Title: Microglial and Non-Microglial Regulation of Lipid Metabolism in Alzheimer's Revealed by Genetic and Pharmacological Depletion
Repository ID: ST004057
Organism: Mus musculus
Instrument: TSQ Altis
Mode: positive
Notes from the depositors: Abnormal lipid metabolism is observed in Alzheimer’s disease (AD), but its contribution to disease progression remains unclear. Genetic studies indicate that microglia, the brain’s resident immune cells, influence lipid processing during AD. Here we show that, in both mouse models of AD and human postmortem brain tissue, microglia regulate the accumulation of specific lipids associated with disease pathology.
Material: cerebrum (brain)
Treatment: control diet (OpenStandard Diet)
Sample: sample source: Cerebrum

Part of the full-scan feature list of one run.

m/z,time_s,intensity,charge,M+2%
800.7,38,7.1e4,-,-
725.0,38,6.7e4,-,-
711.5,38,6.0e4,-,-
509.7,38,5.2e4,-,-
606.5,38,4.9e4,-,-
902.4,38,4.7e4,1,-
884.0,38,4.5e4,-,-
875.1,38,3.8e4,-,-
883.2,38,3.3e4,-,-
978.8,38,3.0e4,-,-
635.9,38,2.6e4,-,-
721.7,39,5.9e4,-,-
848.9,39,5.4e4,-,-
835.9,39,5.3e4,-,-
971.6,39,4.3e4,-,-
950.4,39,4.0e4,-,-
845.0,39,3.5e4,-,-
922.2,39,3.5e4,-,-
962.1,39,2.7e4,-,-
669.6,40,9.8e4,-,-
621.0,40,7.0e4,-,-
671.6,40,6.6e4,-,-
713.8,40,6.0e4,1,-
556.0,40,5.0e4,-,-
706.1,40,4.8e4,-,-
548.9,40,4.3e4,-,-
867.1,40,4.0e4,-,-
905.1,40,3.3e4,-,-
872.2,40,3.2e4,-,-
614.5,41,1.3e5,-,-
613.8,41,1.0e5,-,-
722.5,41,9.2e4,-,-
809.8,41,7.0e4,-,-
707.9,41,5.3e4,-,-
954.9,41,5.0e4,-,-
892.1,41,4.5e4,-,-
866.0,41,4.0e4,-,-
526.9,41,3.6e4,-,-
657.1,41,3.6e4,-,-
962.6,41,3.2e4,-,-
943.2,41,2.9e4,-,-
981.4,42,1.3e5,1,-
568.5,42,1.3e5,-,-
637.6,42,1.0e5,-,-
765.9,42,9.8e4,-,-
928.7,42,8.4e4,-,-
776.0,42,7.6e4,-,-
516.0,42,7.4e4,-,-
643.3,42,6.2e4,-,-
514.9,42,5.9e4,-,-
662.8,42,5.2e4,-,-
686.9,42,4.4e4,-,-
521.0,42,3.9e4,-,-
707.0,42,3.6e4,-,-
730.1,42,3.6e4,-,-
569.8,42,3.2e4,-,-
510.0,42,2.8e4,-,-
578.3,42,2.7e4,-,-
648.5,43,1.2e5,-,-
981.7,43,1.1e5,1,-
649.8,43,1.1e5,-,-
576.7,43,1.1e5,-,-
646.6,43,8.5e4,-,-
646.1,43,6.5e4,-,-
609.8,43,6.5e4,-,-
567.0,43,6.2e4,-,-
933.7,43,5.3e4,-,-
985.8,43,5.0e4,-,-
732.9,43,4.3e4,-,-
965.5,44,9.7e4,-,-
964.8,44,7.0e4,-,-
655.6,44,5.6e4,-,-
656.5,44,5.0e4,-,-
560.4,44,3.7e4,-,-
521.9,44,2.5e4,-,-
584.9,45,1.2e5,-,-
509.4,45,8.1e4,1,-
557.0,45,8.1e4,-,-
557.8,45,7.5e4,-,-
511.8,45,6.2e4,-,-
537.3,45,5.2e4,-,-
691.7,45,4.8e4,-,-
548.3,45,4.7e4,-,-
624.3,45,4.2e4,-,-
535.8,45,3.9e4,-,-
590.9,45,3.5e4,-,-
829.1,45,3.0e4,-,-
994.3,45,2.6e4,-,-
549.9,45,2.5e4,-,-
610.5,46,8.7e4,-,-
526.0,46,8.1e4,-,-
729.1,46,6.5e4,-,-
785.1,46,5.1e4,-,-
892.7,46,3.3e4,-,-
917.2,46,2.9e4,-,-
746.5,47,1.2e5,-,-
538.9,47,7.4e4,-,-
857.8,47,7.0e4,-,-
745.1,47,7.0e4,-,-
927.7,47,6.6e4,-,-
538.0,47,6.1e4,-,-
929.2,47,6.0e4,1,-
927.1,47,5.6e4,1,-
887.0,47,4.6e4,-,-
652.9,47,4.2e4,-,-
932.9,47,4.1e4,-,-
626.3,47,3.6e4,-,-
888.7,47,3.0e4,-,-
893.0,47,3.0e4,-,-
864.5,47,1.9e4,-,-
975.0,48,1.1e5,1,-
727.1,48,1.0e5,-,-
907.8,48,9.7e4,-,-
500.3,48,8.6e4,-,-
562.5,48,7.1e4,-,-
651.1,48,6.8e4,-,-
565.6,48,6.8e4,-,-
565.0,48,6.4e4,-,-
834.0,48,4.3e4,-,-
876.3,48,4.0e4,-,-
540.5,48,2.7e4,-,-
594.6,48,2.6e4,-,-
941.6,49,1.1e5,-,-
607.9,49,1.1e5,-,-
730.5,49,1.1e5,-,-
644.4,49,8.9e4,-,-
643.4,49,8.6e4,-,-
940.8,49,6.0e4,-,-
556.4,49,5.3e4,-,-
942.1,49,3.5e4,-,-
994.7,49,2.9e4,-,-
552.4,49,2.0e4,-,-
964.4,49,1.8e4,-,-
679.2,50,1.2e5,-,-
977.8,50,9.8e4,1,27
645.4,50,9.1e4,-,-
552.9,50,8.9e4,-,-
898.3,50,8.8e4,-,-
984.0,50,5.3e4,-,-
935.8,50,4.6e4,-,-
739.1,50,2.5e4,-,-
599.5,50,2.3e4,-,-
922.8,50,2.2e4,-,-
517.9,50,2.1e4,-,-
970.9,50,1.7e4,-,-
958.5,51,5.5e4,1,-
543.5,51,5.4e4,-,-
902.9,51,4.8e4,-,-
982.2,51,4.6e4,-,-
836.8,51,4.6e4,-,-
716.7,51,3.9e4,-,-
904.4,51,3.9e4,-,-
906.9,51,3.8e4,-,-
542.3,51,3.7e4,-,-
539.9,51,2.8e4,-,-
933.4,51,2.8e4,-,-
990.2,51,2.5e4,-,-
700.1,51,2.0e4,-,-
578.8,52,1.1e5,-,-
870.7,52,8.6e4,-,-
577.4,52,7.9e4,-,-
578.0,52,7.4e4,-,-
508.3,52,5.9e4,-,-
690.2,52,5.1e4,-,-
939.5,52,4.7e4,-,-
733.4,52,4.6e4,-,-
985.7,52,4.5e4,-,-
931.6,52,4.2e4,-,-
688.1,52,4.1e4,-,-
527.4,52,4.0e4,-,-
637.5,52,3.9e4,-,-
512.6,52,3.4e4,-,-
719.8,52,3.3e4,-,-
879.4,52,1.6e4,-,-
595.4,53,1.3e5,-,-
524.9,53,1.1e5,-,-
701.3,53,8.7e4,-,-
915.8,53,7.1e4,-,-
566.4,53,6.9e4,-,-
616.4,53,6.7e4,-,-
860.6,53,5.8e4,-,-
594.1,53,5.7e4,-,-
749.0,53,5.7e4,-,-
564.5,53,4.7e4,-,-
524.2,53,4.3e4,-,-
663.8,53,4.3e4,1,-
779.1,53,4.2e4,-,-
807.3,53,4.2e4,-,-
523.1,53,4.1e4,-,-
862.2,53,4.1e4,-,-
956.2,53,4.1e4,-,-
596.8,53,4.0e4,-,-
668.8,53,3.7e4,-,-
936.5,53,3.6e4,-,-
728.1,53,3.3e4,-,-
570.6,53,3.3e4,-,-
597.8,53,3.2e4,-,-
857.2,53,2.6e4,-,-
865.3,53,1.9e4,-,-
974.0,53,1.8e4,-,-
919.9,53,1.8e4,-,-
906.3,53,1.6e4,-,-
575.4,54,1.0e5,1,-
574.4,54,9.1e4,-,-
557.3,54,9.0e4,-,-
558.2,54,8.0e4,-,-
507.2,54,6.9e4,-,-
896.8,54,6.9e4,-,-
674.1,54,6.5e4,-,-
558.9,54,5.6e4,-,-
892.3,54,4.6e4,-,-
775.9,54,4.3e4,-,-
986.4,54,3.9e4,-,-
939.0,54,3.4e4,-,-
563.2,54,3.3e4,-,-
801.1,54,3.2e4,-,-
966.5,54,3.1e4,-,-
511.3,54,3.1e4,-,-
685.9,54,3.0e4,-,-
912.2,54,2.9e4,-,-
671.2,54,2.8e4,-,-
829.3,54,2.7e4,-,-
561.4,54,2.6e4,-,-
548.6,54,2.3e4,-,-
545.4,55,9.4e4,-,-
792.1,55,7.5e4,-,-
751.4,55,7.1e4,-,-
700.5,55,6.1e4,-,-
516.4,55,5.7e4,-,-
591.1,55,5.3e4,1,-
571.3,55,4.5e4,-,-
980.5,55,4.3e4,-,-
569.4,55,4.2e4,-,-
518.4,55,3.6e4,-,-
883.7,55,3.4e4,-,-
522.3,55,3.3e4,-,-
540.1,55,3.3e4,-,-
566.8,55,2.2e4,-,-
833.5,56,1.2e5,-,-
695.4,56,1.1e5,-,-
697.4,56,7.5e4,1,-
534.0,56,5.8e4,-,-
623.9,56,5.6e4,-,-
659.3,56,4.1e4,-,-
624.9,56,3.9e4,-,-
698.9,56,3.8e4,-,-
530.3,56,3.8e4,-,-
572.4,56,3.5e4,-,-
599.1,56,3.3e4,-,-
650.3,56,2.7e4,-,-
551.8,56,2.3e4,-,-
576.5,57,1.1e5,-,-
736.7,57,8.2e4,-,-
529.4,57,6.4e4,-,-
526.7,57,4.5e4,-,-
528.2,57,2.8e4,-,-
948.3,57,2.5e4,-,-
556.9,57,2.3e4,-,-
950.2,57,1.9e4,-,-
555.0,58,1.2e5,-,-
763.0,58,7.0e4,-,-
554.2,58,4.3e4,-,-
633.9,58,2.0e4,-,-
521.3,59,3.3e4,-,-
607.7,302,1.2e5,-,-
668.7,302,1.1e5,-,-
891.0,302,1.1e5,-,-
665.9,303,1.3e5,-,-
958.4,303,9.5e4,-,-
910.3,305,1.3e5,-,-
932.1,305,1.3e5,-,-
733.0,305,1.2e5,-,-
963.1,305,1.2e5,-,-
975.2,305,1.1e5,-,-
952.0,305,1.1e5,-,-
960.3,306,1.2e5,-,-
608.5,306,1.1e5,-,-
890.1,309,1.3e5,-,-
980.3,309,1.3e5,-,-
955.3,309,1.3e5,1,-
948.4,309,1.3e5,-,-
610.0,310,1.3e5,-,-
606.7,310,1.1e5,-,-
976.2,311,8.4e4,-,-
622.0,313,1.3e5,-,-
995.1,313,1.1e5,-,-
608.1,314,1.0e5,-,-
923.1,316,1.2e5,-,-
985.4,316,1.2e5,-,-
966.4,316,1.0e5,-,-
628.1,317,1.3e5,-,-
654.9,317,1.0e5,-,-
969.2,318,1.3e5,-,-
909.0,318,1.3e5,-,-
861.1,318,9.4e4,-,-
606.8,319,1.1e5,-,-
622.9,319,7.5e4,-,-
649.8,320,1.3e5,-,-
710.0,320,1.2e5,-,-
655.8,321,1.1e5,-,-
867.2,321,8.4e4,-,-
994.0,322,1.2e5,-,-
890.3,322,9.5e4,-,-
686.3,323,1.3e5,-,-
885.3,323,1.1e5,-,-
930.4,324,1.3e5,-,-
923.5,325,1.2e5,-,-
608.2,325,1.1e5,-,-
862.0,325,7.1e4,-,-
610.8,325,1.2e5,-,-
952.9,325,1.1e5,-,-
937.3,326,1.3e5,-,-
936.5,326,1.2e5,-,-
891.4,326,1.1e5,-,-
940.5,326,7.0e4,-,-
709.2,327,1.0e5,-,-
672.0,327,9.6e4,-,-
624.0,327,9.2e4,-,-
729.1,328,1.2e5,-,-
968.2,328,1.1e5,-,-
990.5,329,1.3e5,-,-
923.0,329,1.3e5,-,-
988.7,329,1.3e5,-,-
907.0,329,1.2e5,-,-
902.1,329,9.2e4,-,-
665.9,329,8.5e4,-,-
996.2,329,1.3e5,-,-
671.0,329,1.1e5,-,-
961.6,330,1.3e5,-,-
960.6,330,1.2e5,-,-
921.8,331,1.2e5,-,-
986.5,332,1.3e5,-,-
711.9,332,1.3e5,-,-
609.1,332,1.2e5,-,-
827.2,332,1.1e5,-,-
980.9,332,1.1e5,-,-
991.8,332,1.1e5,-,-
721.0,332,8.5e4,-,-
641.0,333,1.1e5,-,-
935.2,333,9.8e4,-,-
880.3,333,8.8e4,-,-
964.5,333,1.3e5,-,-
687.0,333,1.3e5,-,-
951.9,333,1.2e5,-,-
993.5,333,1.2e5,-,-
957.3,333,9.4e4,-,-
685.2,334,1.0e5,-,-
954.4,334,1.0e5,-,-
926.3,334,1.0e5,-,-
892.9,335,1.3e5,-,-
890.4,335,1.2e5,-,-
930.1,335,1.1e5,-,-
936.7,335,1.0e5,-,-
955.2,335,1.0e5,-,-
608.5,335,9.9e4,-,-
867.2,335,9.2e4,-,-
634.9,336,1.3e5,-,-
972.3,336,1.3e5,-,-
924.7,336,1.1e5,-,-
966.1,336,9.6e4,-,-
726.0,337,1.3e5,-,-
721.0,337,1.3e5,-,-
607.1,337,1.2e5,-,-
953.5,337,1.1e5,-,-
654.2,337,1.0e5,-,-
648.8,337,1.0e5,-,-
968.0,337,9.4e4,-,-
935.0,337,8.7e4,-,-
638.1,337,1.3e5,-,-
870.8,337,1.2e5,-,-
969.4,337,1.1e5,-,-
988.6,338,9.3e4,-,-
923.9,338,8.8e4,-,-
981.7,339,1.3e5,-,-
949.8,339,1.1e5,-,-
908.1,340,1.0e5,-,-
937.2,340,1.0e5,-,-
966.4,340,9.8e4,-,-
962.5,340,9.7e4,-,-
925.2,340,9.1e4,-,-
906.3,341,1.2e5,-,-
919.0,341,1.2e5,-,-
897.2,341,1.2e5,-,-
635.9,341,1.2e5,-,-
958.5,341,1.1e5,-,-
973.2,341,1.0e5,-,-
963.7,341,1.0e5,-,-
875.1,341,9.3e4,-,-
863.1,341,8.4e4,-,-
677.1,341,1.3e5,-,-
664.8,341,1.2e5,-,-
862.2,341,9.3e4,-,-
611.0,342,1.3e5,-,-
888.3,342,1.2e5,-,-
950.7,342,9.2e4,-,-
935.1,342,8.7e4,-,-
720.1,342,8.5e4,-,-
610.2,342,8.3e4,-,-
923.0,342,7.0e4,-,-
612.9,343,1.2e5,-,-
